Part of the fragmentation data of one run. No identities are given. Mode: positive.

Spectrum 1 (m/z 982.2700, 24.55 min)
- 417.035 (20);
- 415.037 (29);
- 359.028 (35);
- 357.068 (28);
- 356.070 (30);
- 355.070 (62);
- 343.015 (36);
- 342.018 (33);
- 341.018 (83);
- 299.062 (40);
- 285.010 (20);
- 283.048 (27);
- 282.051 (32);
- 281.051 (100);
- 266.999 (19);
- 239.095 (17);
- 225.043 (39);
- 222.085 (20);
- 221.084 (95);
- 207.032 (30);
- 149.045 (64);
- 147.066 (40)

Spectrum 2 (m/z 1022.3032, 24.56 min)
- 1018.460 (52);
- 1014.936 (59);
- 1005.912 (79);
- 1005.055 (47);
- 995.636 (46);
- 987.899 (97);
- 985.669 (54);
- 980.308 (38);
- 965.034 (56);
- 963.899 (46);
- 937.701 (78);
- 930.666 (38);
- 929.194 (47);
- 902.612 (46);
- 894.861 (50);
- 861.811 (100);
- 836.803 (58);
- 740.053 (33);
- 429.196 (38);
- 355.147 (74);
- 299.098 (52);
- 266.849 (49)

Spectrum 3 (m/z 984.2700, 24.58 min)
- 417.034 (28);
- 361.026 (35);
- 360.028 (21);
- 359.029 (32);
- 357.067 (61);
- 356.070 (37);
- 355.069 (52);
- 343.015 (70);
- 342.018 (52);
- 341.017 (66);
- 301.059 (27);
- 299.061 (36);
- 283.048 (61);
- 282.051 (53);
- 281.051 (100);
- 225.043 (44);
- 223.081 (40);
- 222.085 (38);
- 221.084 (96);
- 207.032 (30);
- 149.045 (74);
- 147.066 (45)

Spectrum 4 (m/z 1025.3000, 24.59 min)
- 1008.867 (59);
- 1007.670 (72);
- 1006.613 (28);
- 988.947 (30);
- 984.812 (33);
- 968.139 (24);
- 964.084 (15);
- 951.099 (44);
- 947.783 (17);
- 940.621 (30);
- 938.024 (34);
- 936.994 (100);
- 902.068 (52);
- 829.427 (75);
- 804.333 (41);
- 803.112 (47);
- 730.101 (18);
- 681.359 (20);
- 505.146 (52);
- 371.028 (49);
- 356.227 (26);
- 355.208 (24)

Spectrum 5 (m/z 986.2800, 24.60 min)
- 968.180 (33);
- 508.068 (28);
- 507.096 (63);
- 506.104 (72);
- 505.121 (71);
- 504.117 (36);
- 434.025 (20);
- 433.051 (59);
- 432.057 (81);
- 431.067 (100);
- 430.079 (54);
- 429.093 (32);
- 358.049 (27);
- 357.082 (47);
- 356.054 (29);
- 355.070 (26);
- 342.993 (30);
- 285.012 (20);
- 284.036 (30);
- 283.057 (68);
- 282.035 (43);
- 281.024 (52)

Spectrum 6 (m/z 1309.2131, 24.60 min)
- 1294.716 (2);
- 1293.712 (8);
- 1293.015 (71);
- 1277.861 (3);
- 1277.104 (100);
- 1276.037 (6);
- 1252.649 (1);
- 1221.918 (3);
- 1203.216 (8);
- 1190.183 (1);
- 1189.117 (71);
- 1188.233 (15);
- 1140.975 (2);
- 1115.145 (10);
- 1114.135 (2);
- 1101.071 (26);
- 1100.153 (7);
- 1099.187 (2);
- 1026.953 (3);
- 967.143 (2);
- 951.077 (1);
- 295.104 (2)

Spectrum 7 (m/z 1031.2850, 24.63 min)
- 1016.612 (45);
- 1013.784 (61);
- 1012.860 (100);
- 1012.182 (41);
- 1001.000 (48);
- 1000.207 (36);
- 997.954 (87);
- 996.804 (44);
- 995.464 (95);
- 988.852 (71);
- 984.801 (40);
- 972.771 (35);
- 971.996 (67);
- 970.971 (64);
- 965.668 (35);
- 940.897 (41);
- 935.586 (78);
- 923.436 (33);
- 915.734 (40);
- 912.016 (36);
- 910.726 (56);
- 863.799 (40)

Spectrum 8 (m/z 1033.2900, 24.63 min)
- 1024.947 (2);
- 1020.024 (3);
- 1018.932 (3);
- 1017.034 (4);
- 1015.936 (31);
- 1004.702 (2);
- 1001.682 (2);
- 1000.887 (33);
- 999.879 (100);
- 998.063 (4);
- 997.284 (7);
- 984.977 (6);
- 983.976 (17);
- 982.867 (3);
- 975.843 (2);
- 972.642 (3);
- 960.722 (2);
- 948.139 (4);
- 864.990 (2);
- 729.573 (2);
- 722.728 (3);
- 310.334 (2)

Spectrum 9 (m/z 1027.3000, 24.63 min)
- 880.013 (67);
- 861.602 (58);
- 850.847 (97);
- 741.031 (59);
- 545.849 (63);
- 472.553 (60);
- 468.141 (55);
- 417.287 (72);
- 415.029 (62);
- 402.403 (57);
- 388.963 (56);
- 334.160 (52);
- 329.888 (65);
- 316.657 (56);
- 262.831 (58);
- 237.078 (88);
- 199.927 (60);
- 184.074 (100);
- 113.003 (49);
- 108.973 (55)

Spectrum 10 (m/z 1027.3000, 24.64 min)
- 1012.711 (24);
- 1009.860 (36);
- 1008.817 (42);
- 997.905 (100);
- 996.677 (21);
- 995.693 (20);
- 994.035 (72);
- 991.651 (26);
- 990.716 (24);
- 989.150 (20);
- 981.210 (19);
- 978.279 (41);
- 971.592 (49);
- 969.682 (23);
- 966.494 (36);
- 939.964 (39);
- 938.963 (87);
- 938.063 (18);
- 911.611 (32);
- 804.844 (41);
- 798.587 (36);
- 683.571 (44)

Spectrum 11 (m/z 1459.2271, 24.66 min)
- 1443.345 (8);
- 1442.561 (6);
- 1427.245 (8);
- 1426.479 (4);
- 1425.136 (53);
- 1411.249 (18);
- 1410.440 (4);
- 1353.276 (27);
- 1352.660 (6);
- 1351.803 (4);
- 1337.193 (100);
- 1336.445 (18);
- 1335.367 (8);
- 1323.248 (18);
- 1322.555 (4);
- 1263.292 (13);
- 1262.661 (9);
- 1249.123 (29);
- 1248.255 (7);
- 1235.187 (9);
- 1234.222 (4);
- 1175.181 (5)

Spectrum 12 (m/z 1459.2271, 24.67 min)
- 1459.235 (6);
- 1441.986 (10);
- 1426.073 (9);
- 1424.023 (45);
- 1422.857 (3);
- 1410.115 (17);
- 1409.120 (5);
- 1401.334 (2);
- 1370.965 (3);
- 1351.925 (25);
- 1336.116 (100);
- 1335.100 (19);
- 1322.073 (21);
- 1262.156 (16);
- 1261.235 (4);
- 1248.085 (31);
- 1247.170 (9);
- 1234.113 (7);
- 1174.073 (5);
- 1173.223 (2);
- 1160.132 (6);
- 1159.063 (3)

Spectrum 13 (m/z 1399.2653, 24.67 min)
- 1382.956 (8);
- 1367.016 (6);
- 1365.247 (14);
- 1364.491 (3);
- 1351.037 (23);
- 1293.091 (31);
- 1291.752 (3);
- 1277.924 (3);
- 1277.177 (100);
- 1276.353 (26);
- 1275.199 (5);
- 1263.277 (12);
- 1262.634 (3);
- 1202.832 (3);
- 1189.101 (29);
- 1188.253 (8);
- 1175.187 (6);
- 1174.433 (3);
- 1115.281 (4);
- 1101.093 (8);
- 1099.977 (3);
- 1087.049 (4)

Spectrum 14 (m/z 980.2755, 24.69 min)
- 475.002 (7);
- 429.088 (21);
- 418.994 (4);
- 415.036 (35);
- 400.984 (16);
- 359.028 (41);
- 355.070 (72);
- 344.976 (9);
- 341.017 (94);
- 326.966 (13);
- 324.985 (4);
- 299.061 (42);
- 295.102 (5);
- 285.009 (19);
- 281.051 (100);
- 266.999 (20);
- 239.095 (16);
- 225.043 (34);
- 221.084 (83);
- 207.032 (25);
- 149.045 (49);
- 147.065 (28)

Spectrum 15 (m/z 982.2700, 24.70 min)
- 417.036 (16);
- 416.036 (17);
- 415.035 (24);
- 360.027 (15);
- 359.029 (34);
- 357.066 (20);
- 356.070 (17);
- 355.070 (54);
- 343.015 (34);
- 342.017 (33);
- 341.017 (72);
- 299.062 (39);
- 285.009 (18);
- 283.048 (27);
- 282.051 (24);
- 281.051 (100);
- 225.043 (33);
- 222.085 (15);
- 221.084 (93);
- 207.032 (22);
- 149.045 (54);
- 147.065 (38)

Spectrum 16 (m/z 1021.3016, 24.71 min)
- 1014.363 (11);
- 1012.464 (31);
- 1004.126 (100);
- 1003.055 (13);
- 1001.544 (15);
- 1000.518 (24);
- 992.801 (23);
- 985.253 (69);
- 982.651 (45);
- 979.593 (31);
- 966.042 (15);
- 937.040 (13);
- 935.978 (12);
- 847.748 (24);
- 839.790 (17);
- 743.635 (35);
- 654.478 (8);
- 629.875 (19);
- 596.539 (13);
- 559.494 (17);
- 351.119 (28);
- 346.671 (15)

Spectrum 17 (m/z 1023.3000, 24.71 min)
- 1018.613 (14);
- 1015.678 (12);
- 1014.461 (35);
- 1009.189 (79);
- 1008.050 (22);
- 1006.490 (68);
- 1004.776 (26);
- 992.648 (16);
- 989.092 (35);
- 987.711 (100);
- 964.819 (45);
- 963.840 (92);
- 962.442 (18);
- 959.984 (16);
- 925.785 (15);
- 906.723 (22);
- 894.791 (11);
- 768.513 (21);
- 745.562 (11);
- 729.450 (44);
- 665.470 (15);
- 575.530 (32)

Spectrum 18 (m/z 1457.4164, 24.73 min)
- 1440.835 (6);
- 1423.292 (36);
- 1422.157 (8);
- 1409.359 (100);
- 1408.393 (36);
- 1407.265 (11);
- 1392.483 (7);
- 1335.000 (16);
- 1320.850 (9);
- 1261.145 (5);
- 1247.125 (7);
- 578.113 (6);
- 505.160 (5);
- 504.122 (11);
- 503.065 (25);
- 431.089 (12);
- 430.152 (15);
- 429.053 (35);
- 357.080 (7);
- 355.101 (32);
- 343.069 (6);
- 341.024 (10)

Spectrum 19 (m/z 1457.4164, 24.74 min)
- 1422.395 (26);
- 1408.244 (100);
- 1407.061 (24);
- 1405.876 (6);
- 1398.302 (3);
- 1391.927 (6);
- 651.099 (4);
- 578.299 (3);
- 577.204 (6);
- 520.372 (3);
- 504.124 (15);
- 503.152 (19);
- 430.199 (27);
- 429.073 (37);
- 415.188 (6);
- 371.192 (3);
- 356.097 (10);
- 355.117 (45);
- 341.947 (4);
- 341.077 (9);
- 327.086 (5);
- 325.006 (6)

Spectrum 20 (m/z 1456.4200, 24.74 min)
- 1421.304 (32);
- 1420.187 (3);
- 1407.166 (100);
- 1406.184 (29);
- 1405.206 (7);
- 1391.097 (5);
- 1390.167 (6);
- 1199.002 (2);
- 1169.126 (3);
- 725.122 (2);
- 651.160 (3);
- 577.118 (7);
- 503.024 (40);
- 445.156 (8);
- 429.003 (59);
- 371.172 (6);
- 369.188 (4);
- 359.130 (3);
- 354.989 (36);
- 340.983 (17);
- 327.087 (3);
- 325.055 (4)

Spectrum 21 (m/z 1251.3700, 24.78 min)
- 949.754 (4);
- 756.427 (4);
- 626.488 (4);
- 595.851 (5);
- 571.790 (4);
- 542.393 (4);
- 462.692 (4);
- 440.226 (4);
- 398.017 (5);
- 240.082 (4);
- 239.077 (12);
- 238.080 (34);
- 237.079 (100);
- 235.833 (4);
- 223.065 (5);
- 207.068 (7);
- 163.061 (6);
- 149.044 (7);
- 145.858 (4)

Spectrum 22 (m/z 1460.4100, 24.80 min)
- 1425.304 (43);
- 1424.434 (13);
- 1411.416 (100);
- 1410.652 (61);
- 1409.627 (11);
- 1353.001 (44);
- 1337.176 (87);
- 1336.010 (13);
- 1323.294 (7);
- 1263.147 (8);
- 1249.240 (17);
- 578.291 (9);
- 505.276 (12);
- 504.330 (8);
- 503.118 (18);
- 431.297 (12);
- 430.079 (13);
- 428.965 (15);
- 371.016 (6);
- 356.166 (15);
- 355.061 (32);
- 341.035 (11)

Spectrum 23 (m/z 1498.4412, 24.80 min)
- 1498.426 (100);
- 1481.236 (8);
- 1471.567 (11);
- 1467.580 (29);
- 1464.476 (63);
- 1462.485 (12);
- 1461.097 (38);
- 1449.986 (27);
- 1448.900 (18);
- 1437.806 (13);
- 1410.089 (82);
- 1336.045 (41);
- 1322.096 (19);
- 1284.164 (8);
- 1248.397 (31);
- 1234.124 (42);
- 1223.416 (78);
- 821.417 (11);
- 781.875 (66);
- 415.232 (33);
- 326.849 (42)

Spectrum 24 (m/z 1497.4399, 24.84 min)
- 1485.168 (19);
- 1480.362 (52);
- 1479.017 (28);
- 1468.916 (18);
- 1461.054 (14);
- 1452.983 (27);
- 1449.926 (52);
- 1446.206 (14);
- 1445.133 (30);
- 1439.705 (37);
- 1434.345 (21);
- 1409.161 (100);
- 1408.494 (29);
- 1321.362 (32);
- 1299.018 (17);
- 1261.042 (16);
- 1247.210 (19);
- 1245.844 (17);
- 1173.107 (13);
- 1159.092 (13);
- 1149.486 (14);
- 1053.098 (23)

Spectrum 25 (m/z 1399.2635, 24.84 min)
- 1383.146 (6);
- 1366.898 (6);
- 1365.296 (17);
- 1364.684 (4);
- 1351.017 (19);
- 1349.768 (3);
- 1311.915 (3);
- 1293.203 (31);
- 1292.347 (12);
- 1290.779 (4);
- 1277.039 (100);
- 1275.917 (16);
- 1263.111 (13);
- 1262.374 (5);
- 1203.178 (5);
- 1189.076 (20);
- 1188.106 (8);
- 1187.072 (4);
- 1175.075 (7);
- 1115.100 (11);
- 1100.962 (7);
- 1026.886 (2)

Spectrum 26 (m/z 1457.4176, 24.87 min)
- 1425.069 (6);
- 1423.165 (34);
- 1409.664 (12);
- 1409.020 (98);
- 1392.913 (8);
- 1369.767 (6);
- 1350.767 (49);
- 1334.972 (100);
- 1260.722 (10);
- 1246.835 (6);
- 1096.990 (5);
- 798.880 (6);
- 594.925 (8);
- 505.055 (16);
- 502.946 (13);
- 431.099 (7);
- 430.084 (9);
- 429.052 (38);
- 355.060 (28);
- 342.226 (6);
- 340.958 (6);
- 327.215 (6)

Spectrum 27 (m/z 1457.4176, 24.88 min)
- 1445.720 (6);
- 1439.928 (9);
- 1422.148 (35);
- 1410.532 (5);
- 1408.150 (100);
- 1406.942 (26);
- 1368.976 (15);
- 1367.041 (11);
- 1230.874 (6);
- 1205.835 (6);
- 798.950 (8);
- 725.212 (11);
- 504.178 (23);
- 503.066 (42);
- 445.939 (6);
- 430.132 (16);
- 429.021 (68);
- 372.219 (7);
- 360.022 (10);
- 356.267 (10);
- 355.109 (36);
- 341.103 (19)

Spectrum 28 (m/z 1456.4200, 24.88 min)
- 1438.797 (14);
- 1438.085 (14);
- 1421.691 (9);
- 1420.966 (28);
- 1407.302 (61);
- 1406.528 (33);
- 1405.761 (9);
- 1397.080 (14);
- 1391.045 (23);
- 1371.099 (9);
- 1368.047 (82);
- 1280.689 (8);
- 1279.894 (26);
- 1279.258 (21);
- 1160.108 (9);
- 1051.504 (9);
- 503.172 (46);
- 429.073 (100);
- 415.069 (17);
- 355.111 (49);
- 341.052 (33);
- 324.928 (10)

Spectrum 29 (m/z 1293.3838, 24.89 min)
- 1278.239 (53);
- 1205.894 (56);
- 519.153 (39);
- 504.070 (26);
- 447.191 (43);
- 446.037 (40);
- 445.121 (100);
- 431.170 (29);
- 430.220 (41);
- 429.123 (88);
- 373.076 (36);
- 372.202 (47);
- 371.020 (52);
- 357.064 (31);
- 356.116 (58);
- 355.118 (85);
- 343.107 (32);
- 342.006 (31);
- 341.003 (51);
- 324.943 (24);
- 281.044 (40);
- 267.930 (26)

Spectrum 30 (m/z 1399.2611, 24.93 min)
- 1382.267 (3);
- 1366.254 (5);
- 1364.250 (19);
- 1363.304 (6);
- 1349.968 (16);
- 1311.032 (8);
- 1292.147 (27);
- 1291.351 (7);
- 1276.898 (7);
- 1276.208 (100);
- 1275.322 (25);
- 1262.060 (10);
- 1202.135 (3);
- 1188.104 (22);
- 1187.124 (5);
- 1174.143 (3);
- 1114.239 (5);
- 1113.046 (3);
- 1100.136 (8);
- 1099.061 (2);
- 1026.160 (3);
- 965.288 (2)

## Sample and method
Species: Homo sapiens
Acquired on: LTQ Velos ETD
Study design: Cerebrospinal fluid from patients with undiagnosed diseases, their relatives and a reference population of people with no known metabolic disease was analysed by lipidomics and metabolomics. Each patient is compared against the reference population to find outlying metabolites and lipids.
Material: cerebrospinal fluid
Clinical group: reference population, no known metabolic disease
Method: LC-MS/MS lipidomics, positive mode
Data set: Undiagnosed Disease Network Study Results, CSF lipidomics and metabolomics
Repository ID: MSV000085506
